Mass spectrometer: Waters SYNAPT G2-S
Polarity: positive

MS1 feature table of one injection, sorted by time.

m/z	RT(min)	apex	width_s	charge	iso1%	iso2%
480.242	2.06	3.0e3	179	-	-	-
492.241	2.06	2.6e3	17	-	-	-
646.334	2.06	2.5e3	30	-	-	-
631.342	2.06	1.9e3	35	-	-	-
519.255	2.06	1.8e3	30	-	-	-
218.117	2.12	9.7e3	17	-	-	-
410.181	2.12	9.7e3	17	1	37	-
351.231	2.12	4.4e3	30	-	-	-
333.220	2.12	3.0e3	26	-	-	-
797.525	2.20	9.1e3	17	1	64	-
208.169	2.20	5.4e3	47	-	-	-
821.527	2.20	5.4e3	21	-	-	-
596.297	2.20	4.8e3	17	-	-	-
818.506	2.20	4.7e3	17	-	-	-
327.200	2.20	4.5e3	39	-	-	-
794.504	2.20	4.4e3	14	-	-	-
498.236	2.20	4.4e3	34	-	-	-
122.024	2.20	3.9e3	21	-	-	-
284.331	2.20	3.8e3	47	-	-	-
588.177	2.20	3.1e3	22	-	-	-
550.626	2.20	2.6e3	26	-	-	-
551.223	2.20	2.2e3	26	-	-	-
514.532	2.20	2.0e3	30	-	-	-
240.268	2.20	1.7e3	17	-	-	-
629.314	2.26	6.9e3	22	-	-	-
673.338	2.26	3.9e3	22	-	-	-
802.533	2.26	3.3e3	33	-	-	-
230.248	2.26	2.8e3	26	-	-	-
687.198	2.26	2.6e3	242	-	-	-
194.154	2.26	2.4e3	30	-	-	-
154.050	2.26	2.3e3	21	-	-	-
458.470	2.26	1.8e3	26	-	-	-
722.507	2.26	1.7e3	22	-	-	-
103.956	2.26	1.5e3	17	-	-	-
734.562	2.34	4.8e3	56	-	-	-
790.535	2.34	3.4e3	30	-	-	-
820.582	2.34	2.6e3	30	-	-	-
650.435	2.34	2.5e3	17	-	-	-
745.555	2.34	2.4e3	33	-	-	-
580.300	2.34	2.4e3	33	-	-	-
771.569	2.34	2.1e3	26	-	-	-
762.217	2.34	1.6e3	25	-	-	-
613.181	2.34	1.5e3	30	-	-	-
740.517	2.34	1.5e3	26	-	-	-
610.182	2.41	8.1e3	179	-	-	-
760.217	2.41	7.5e3	42	-	-	-
248.151	2.41	3.2e3	44	-	-	-
835.236	2.41	3.0e3	255	-	-	-
303.108	2.41	2.9e3	42	-	-	-
793.555	2.41	2.7e3	33	-	-	-
662.328	2.41	2.6e3	21	-	-	-
356.070	2.41	2.0e3	35	-	-	-
796.581	2.41	1.8e3	21	-	-	-
550.221	2.49	8.6e3	42	-	-	-
139.098	2.49	7.1e3	30	-	-	-
284.114	2.49	6.9e3	30	-	-	-
512.266	2.49	6.3e3	21	-	-	-
584.261	2.49	4.4e3	16	-	-	-
122.071	2.49	3.7e3	26	-	-	-
341.017	2.49	2.9e3	47	-	-	-
528.408	2.49	2.3e3	30	-	-	-
554.221	2.49	2.2e3	21	-	-	-
504.272	2.49	2.2e3	39	-	-	-
211.118	2.49	1.9e3	25	-	-	-
660.487	2.49	1.7e3	33	-	-	-
429.087	2.49	1.7e3	21	-	-	-
794.571	2.49	1.6e3	39	-	-	-
448.340	2.55	5.1e3	26	-	-	-
268.263	2.55	3.1e3	16	-	-	-
596.331	2.55	2.4e3	42	-	-	-
616.173	2.55	2.2e3	42	-	-	-
640.343	2.61	4.4e3	26	-	-	-
426.356	2.61	3.8e3	42	-	-	-
613.308	2.61	2.7e3	38	-	-	-
411.228	2.70	1.1e4	46	1	29	-
603.365	2.70	9.3e3	51	1	33	-
463.232	2.70	7.3e3	37	3	54	-
561.354	2.70	7.0e3	73	1	34	-
462.979	2.70	4.7e3	26	-	-	-
467.269	2.70	4.5e3	46	-	-	-
462.735	2.70	2.8e3	18	3	96	-
462.206	2.70	2.1e3	21	-	-	-
462.190	2.70	2.1e3	30	-	-	-
462.944	2.76	1.1e4	30	-	-	-
243.174	2.76	1.1e4	47	1	24	-
253.195	2.76	1.1e4	76	-	-	-
154.077	2.76	9.0e3	26	-	-	-
192.081	2.76	9.0e3	26	-	-	-
408.219	2.76	8.8e3	26	1	30	-
249.163	2.76	8.5e3	30	-	-	-
255.174	2.76	8.4e3	30	-	-	-
170.107	2.76	8.3e3	26	-	-	-
251.179	2.76	8.0e3	123	1	26	-
168.093	2.76	8.0e3	30	-	-	-
556.341	2.76	7.8e3	26	1	43	26
462.772	2.76	7.8e3	18	3	82	-
463.188	2.76	7.4e3	30	-	-	-
196.123	2.76	7.2e3	26	-	-	-
265.194	2.76	7.1e3	30	1	21	-
281.189	2.76	6.6e3	68	-	-	-
281.226	2.76	6.6e3	30	-	-	-
185.096	2.76	6.6e3	30	-	-	-
279.210	2.76	6.5e3	30	-	-	-
182.107	2.76	6.3e3	26	-	-	-
463.043	2.76	6.3e3	18	-	-	-
500.220	2.76	6.1e3	56	-	-	-
309.220	2.76	5.8e3	30	-	-	-
191.085	2.76	5.4e3	26	-	-	-
215.143	2.76	5.4e3	140	-	-	-
176.062	2.76	5.2e3	26	-	-	-
221.132	2.76	5.1e3	60	-	-	-
503.261	2.76	5.0e3	149	-	-	-
380.188	2.76	5.0e3	89	-	-	-
340.157	2.76	4.9e3	63	-	-	-
291.210	2.76	4.8e3	81	-	-	-
328.157	2.76	4.8e3	72	-	-	-
248.095	2.76	4.8e3	26	-	-	-
406.204	2.76	4.8e3	51	-	-	-
189.070	2.76	4.5e3	26	-	-	-
192.093	2.76	4.5e3	39	-	-	-
163.054	2.76	3.9e3	23	-	-	-
274.110	2.76	3.8e3	30	-	-	-
208.123	2.76	3.8e3	26	-	-	-
463.055	2.76	3.8e3	35	-	-	-
356.187	2.76	3.7e3	55	-	-	-
127.054	2.76	3.6e3	26	-	-	-
262.110	2.76	3.5e3	47	-	-	-
177.069	2.76	3.3e3	23	-	-	-
144.091	2.76	3.3e3	77	-	-	-
267.210	2.76	3.2e3	60	-	-	-
283.241	2.76	3.0e3	30	-	-	-
205.101	2.76	3.0e3	56	-	-	-
260.095	2.76	2.9e3	26	-	-	-
250.168	2.76	2.8e3	60	-	-	-
283.205	2.76	2.8e3	67	-	-	-
462.827	2.76	2.5e3	39	-	-	-
462.893	2.76	2.5e3	42	-	-	-
222.138	2.76	2.5e3	39	-	-	-
203.143	2.76	2.4e3	212	-	-	-
400.340	2.76	2.4e3	81	-	-	-
276.126	2.76	2.4e3	114	-	-	-
151.054	2.76	2.3e3	35	-	-	-
219.117	2.76	2.3e3	124	-	-	-
233.132	2.76	2.2e3	51	-	-	-
392.187	2.76	2.1e3	47	-	-	-
222.080	2.76	2.1e3	137	-	-	-
247.147	2.76	2.0e3	52	-	-	-
126.046	2.76	1.9e3	18	-	-	-
383.206	2.76	1.9e3	60	-	-	-
434.234	2.76	1.6e3	42	-	-	-
235.148	2.84	8.5e3	72	1	27	-
703.571	2.84	7.7e3	35	1	48	-
207.116	2.84	7.5e3	30	-	-	-
462.227	2.84	6.4e3	34	-	-	-
463.144	2.84	5.7e3	23	-	-	-
187.111	2.84	3.5e3	26	-	-	-
562.313	2.84	3.3e3	21	-	-	-
598.332	2.84	3.2e3	30	-	-	-
554.288	2.84	3.1e3	63	-	-	-
462.709	2.84	3.0e3	18	-	-	-
118.065	2.84	2.4e3	247	-	-	-
519.235	2.90	6.5e3	145	-	-	-
234.148	2.90	3.8e3	30	-	-	-
532.303	2.90	3.6e3	30	-	-	-
411.288	2.99	6.9e3	26	1	36	-
533.323	2.99	6.7e3	51	-	-	-
429.299	2.99	4.4e3	35	-	-	-
531.307	2.99	3.1e3	68	-	-	-
424.340	2.99	2.7e3	77	-	-	-
453.207	2.99	2.6e3	30	-	-	-
409.182	2.99	2.4e3	26	-	-	-
534.227	3.05	7.5e3	63	-	-	-
226.180	3.05	2.2e3	26	-	-	-
635.355	3.05	1.9e3	65	-	-	-
316.157	3.20	5.7e3	132	-	-	-
481.246	3.20	3.7e3	47	-	-	-
217.159	3.20	2.1e3	93	-	-	-
481.340	3.20	1.9e3	73	-	-	-
231.174	3.20	1.8e3	124	-	-	-
107.086	3.20	1.4e3	35	-	-	-
550.384	3.26	8.1e3	37	1	33	-
552.399	3.26	7.6e3	34	1	36	-
538.383	3.26	6.4e3	34	-	-	-
325.252	3.26	5.3e3	51	-	-	-
327.267	3.26	4.8e3	34	-	-	-
163.112	3.26	2.4e3	81	-	-	-
396.219	3.26	2.2e3	179	-	-	-
127.025	3.26	2.1e3	22	-	-	-
128.018	3.26	2.1e3	140	-	-	-
480.576	3.26	1.8e3	30	-	-	-
149.133	3.26	1.7e3	43	-	-	-
548.366	3.34	8.6e3	30	1	31	-
582.293	3.34	2.4e3	38	-	-	-
606.294	3.34	2.2e3	42	-	-	-
442.351	3.34	1.8e3	21	-	-	-
310.201	3.34	1.4e3	55	-	-	-
558.293	3.40	6.2e3	35	1	29	-
125.000	3.40	5.2e3	72	-	-	-
562.324	3.40	4.4e3	42	-	-	-
560.307	3.40	3.5e3	33	-	-	-
566.321	3.40	2.4e3	55	-	-	-
524.312	3.40	2.4e3	26	-	-	-
258.110	3.40	2.2e3	47	-	-	-
290.141	3.40	1.4e3	63	-	-	-
508.338	3.49	7.2e3	38	1	32	-
651.350	3.49	5.8e3	30	1	41	-
411.250	3.49	5.1e3	26	-	-	-
508.373	3.49	4.6e3	51	-	-	-
378.172	3.49	3.6e3	43	-	-	-
427.223	3.49	3.5e3	26	-	-	-
554.219	3.49	3.2e3	72	-	-	-
205.064	3.49	2.8e3	26	-	-	-
559.253	3.49	2.2e3	98	-	-	-
261.163	3.49	1.9e3	25	-	-	-
476.244	3.55	9.3e3	43	1	30	-
476.310	3.55	5.6e3	38	-	-	-
448.250	3.55	5.0e3	46	-	-	-
560.334	3.55	2.6e3	84	-	-	-
518.256	3.55	2.5e3	51	-	-	-
520.304	3.55	2.0e3	33	-	-	-
351.231	3.55	1.6e3	55	-	-	-
482.359	3.61	9.6e3	38	1	26	-
191.048	3.61	8.8e3	30	-	-	-
666.382	3.61	7.8e3	21	1	33	-
688.343	3.61	4.2e3	30	-	-	-
670.332	3.61	3.7e3	33	-	-	-
508.280	3.61	3.5e3	42	-	-	-
540.238	3.61	3.2e3	37	-	-	-
497.401	3.61	2.1e3	21	-	-	-
246.182	3.61	1.8e3	42	-	-	-
458.234	3.61	1.7e3	76	-	-	-
429.087	3.61	1.5e3	26	-	-	-
468.307	3.69	7.7e3	33	-	-	-
361.273	3.69	4.6e3	56	-	-	-
550.221	3.69	3.8e3	38	-	-	-
463.167	3.69	2.1e3	35	-	-	-
409.308	3.69	1.9e3	33	-	-	-
394.148	3.75	7.1e3	26	-	-	-
476.279	3.75	3.5e3	33	-	-	-
626.362	3.75	2.9e3	30	-	-	-
514.532	3.75	1.7e3	63	-	-	-
484.279	3.84	9.6e3	102	1	32	-
462.300	3.84	8.8e3	128	-	-	-
410.179	3.84	7.6e3	30	-	-	-
464.311	3.84	6.2e3	93	-	-	-
467.264	3.84	4.2e3	17	-	-	-
627.532	3.84	3.1e3	35	-	-	-
646.333	3.90	5.3e3	30	-	-	-
664.343	3.90	4.7e3	30	-	-	-
599.500	3.90	1.9e3	68	-	-	-
194.154	3.90	1.7e3	55	-	-	-
356.070	3.90	1.6e3	68	-	-	-
313.273	3.98	1.0e4	46	1	20	-
436.281	3.98	7.4e3	30	-	-	-
478.292	3.98	5.5e3	38	-	-	-
114.066	3.98	5.2e3	16	-	-	-
463.140	3.98	3.0e3	30	-	-	-
479.294	3.98	2.8e3	38	-	-	-
536.163	3.98	2.6e3	137	-	-	-
596.208	3.98	2.5e3	81	-	-	-
462.488	3.98	2.0e3	30	-	-	-
492.243	3.98	1.6e3	33	-	-	-
633.405	4.04	4.9e3	38	-	-	-
577.349	4.04	4.6e3	21	-	-	-
522.270	4.04	4.4e3	84	-	-	-
541.281	4.04	3.8e3	144	-	-	-
113.035	4.04	3.6e3	21	-	-	-
462.615	4.04	2.4e3	81	-	-	-
642.358	4.04	2.3e3	25	-	-	-
562.357	4.04	2.0e3	51	-	-	-
762.472	4.04	1.4e3	21	-	-	-
302.196	4.10	4.0e3	26	-	-	-
563.220	4.10	3.4e3	56	-	-	-
579.235	4.10	3.2e3	119	-	-	-
624.348	4.10	2.8e3	21	-	-	-
389.267	4.10	2.7e3	16	-	-	-
540.364	4.10	2.4e3	21	-	-	-
555.291	4.10	2.0e3	30	-	-	-
617.379	4.10	2.0e3	25	-	-	-
462.764	4.19	4.2e3	30	-	-	-
485.251	4.19	3.9e3	110	-	-	-
462.804	4.19	2.7e3	35	-	-	-
741.469	4.19	1.9e3	21	-	-	-
166.074	4.25	1.1e4	35	-	-	-
170.107	4.25	7.0e3	42	-	-	-
463.022	4.25	6.9e3	37	-	-	-
463.149	4.25	6.3e3	38	-	-	-
462.494	4.25	6.1e3	26	3	56	-
463.044	4.25	5.6e3	42	-	-	-
556.341	4.25	5.6e3	38	1	41	-
462.456	4.25	5.1e3	17	2	46	-
463.190	4.25	5.1e3	46	-	-	-
463.325	4.25	4.5e3	38	-	-	-
462.856	4.25	3.1e3	52	-	-	-
463.088	4.25	3.0e3	21	-	-	-
283.241	4.25	2.8e3	38	-	-	-
150.046	4.25	2.4e3	22	-	-	-
462.745	4.25	2.4e3	47	-	-	-
462.194	4.25	2.3e3	33	-	-	-
254.117	4.25	2.3e3	30	-	-	-
199.111	4.25	2.1e3	54	-	-	-
209.067	4.25	2.1e3	93	-	-	-
340.263	4.25	2.0e3	81	-	-	-
462.813	4.25	1.9e3	37	-	-	-
240.183	4.25	1.7e3	59	-	-	-
126.047	4.25	1.6e3	17	-	-	-
252.184	4.25	1.5e3	35	-	-	-
180.090	4.33	9.5e3	33	-	-	-
463.218	4.33	7.8e3	37	1	36	-
463.230	4.33	6.7e3	33	-	-	-
192.081	4.33	6.6e3	33	-	-	-
421.222	4.33	5.4e3	47	-	-	-
462.950	4.33	5.1e3	25	-	-	-
462.769	4.33	4.9e3	38	3	117	-
462.979	4.33	3.4e3	42	-	-	-
369.191	4.33	3.3e3	42	-	-	-
463.004	4.33	3.2e3	42	-	-	-
464.117	4.33	2.9e3	30	-	-	-
230.162	4.33	2.7e3	59	-	-	-
463.052	4.33	2.6e3	42	3	116	-
462.732	4.33	2.5e3	30	-	-	-
177.069	4.33	2.4e3	43	-	-	-
172.120	4.33	2.2e3	47	-	-	-
205.100	4.33	2.1e3	51	-	-	-
151.054	4.33	1.8e3	25	-	-	-
206.108	4.33	1.8e3	26	-	-	-
463.538	4.33	1.8e3	47	-	-	-
260.095	4.33	1.8e3	26	-	-	-
392.188	4.33	1.7e3	43	-	-	-
222.138	4.33	1.6e3	22	-	-	-
244.177	4.33	1.6e3	30	-	-	-
501.222	4.33	1.5e3	25	-	-	-
462.847	4.39	4.7e3	37	-	-	-
462.940	4.39	4.5e3	37	-	-	-
463.175	4.39	4.2e3	35	1	38	-
463.014	4.39	3.2e3	51	-	-	-
409.222	4.39	1.8e3	26	-	-	-
256.177	4.39	1.6e3	35	-	-	-
481.140	4.39	1.6e3	30	-	-	-
120.019	4.48	4.8e3	25	-	-	-
463.238	4.48	3.7e3	123	-	-	-
598.333	4.48	3.3e3	33	-	-	-
562.320	4.48	1.8e3	35	-	-	-
383.206	4.48	1.6e3	42	-	-	-
206.048	4.48	1.5e3	42	-	-	-
501.286	4.54	4.1e3	93	-	-	-
632.310	4.54	3.0e3	17	-	-	-
453.283	4.54	2.5e3	56	-	-	-
462.515	4.54	2.3e3	33	-	-	-
198.967	4.54	1.6e3	25	-	-	-
514.302	4.54	1.4e3	21	-	-	-
122.024	4.60	3.6e3	16	-	-	-
616.343	4.60	2.9e3	21	-	-	-
234.148	4.60	1.6e3	21	-	-	-
574.220	4.60	1.6e3	25	-	-	-
690.280	4.60	1.4e3	16	-	-	-
271.092	4.68	2.8e3	16	-	-	-
627.530	4.68	1.8e3	21	-	-	-
602.343	4.74	1.8e3	26	-	-	-
540.240	4.83	3.2e3	26	-	-	-
514.533	4.83	2.0e3	33	-	-	-
362.277	4.83	1.8e3	17	-	-	-
458.470	4.83	1.7e3	33	-	-	-
361.364	4.83	1.7e3	59	-	-	-
240.268	4.83	1.5e3	22	-	-	-
194.153	4.83	1.5e3	21	-	-	-
579.237	4.89	2.1e3	56	-	-	-
323.236	4.89	1.9e3	21	-	-	-
552.325	4.89	1.7e3	22	-	-	-
173.071	4.97	1.0e4	12	-	-	-
552.270	4.97	9.7e3	26	-	-	-
608.236	4.97	6.0e3	26	-	-	-
385.272	4.97	5.8e3	30	-	-	-
761.470	4.97	4.9e3	56	-	-	-
268.263	4.97	4.1e3	73	-	-	-
653.423	4.97	3.9e3	30	-	-	-
311.236	4.97	3.2e3	38	-	-	-
533.322	4.97	2.6e3	21	-	-	-
563.218	4.97	2.0e3	30	-	-	-
324.325	4.97	2.0e3	89	-	-	-
296.294	4.97	1.9e3	101	-	-	-
240.232	5.03	1.1e4	89	1	22	-
612.305	5.03	9.2e3	47	1	26	-
596.298	5.03	5.2e3	35	-	-	-
446.288	5.03	4.5e3	38	-	-	-
563.263	5.03	4.3e3	21	-	-	-
253.116	5.03	3.9e3	21	-	-	-
559.350	5.03	3.3e3	25	-	-	-
106.050	5.03	3.2e3	33	-	-	-
332.243	5.03	3.0e3	16	-	-	-
564.266	5.03	2.9e3	33	-	-	-
343.262	5.03	2.7e3	46	-	-	-
428.280	5.03	2.3e3	37	-	-	-
785.586	5.03	2.2e3	51	-	-	-
832.584	5.03	2.0e3	16	-	-	-
247.184	5.03	1.9e3	25	-	-	-
703.571	5.03	1.8e3	38	-	-	-
526.312	5.09	1.0e4	21	-	-	-
429.298	5.09	9.2e3	30	-	-	-
596.331	5.09	6.2e3	35	-	-	-
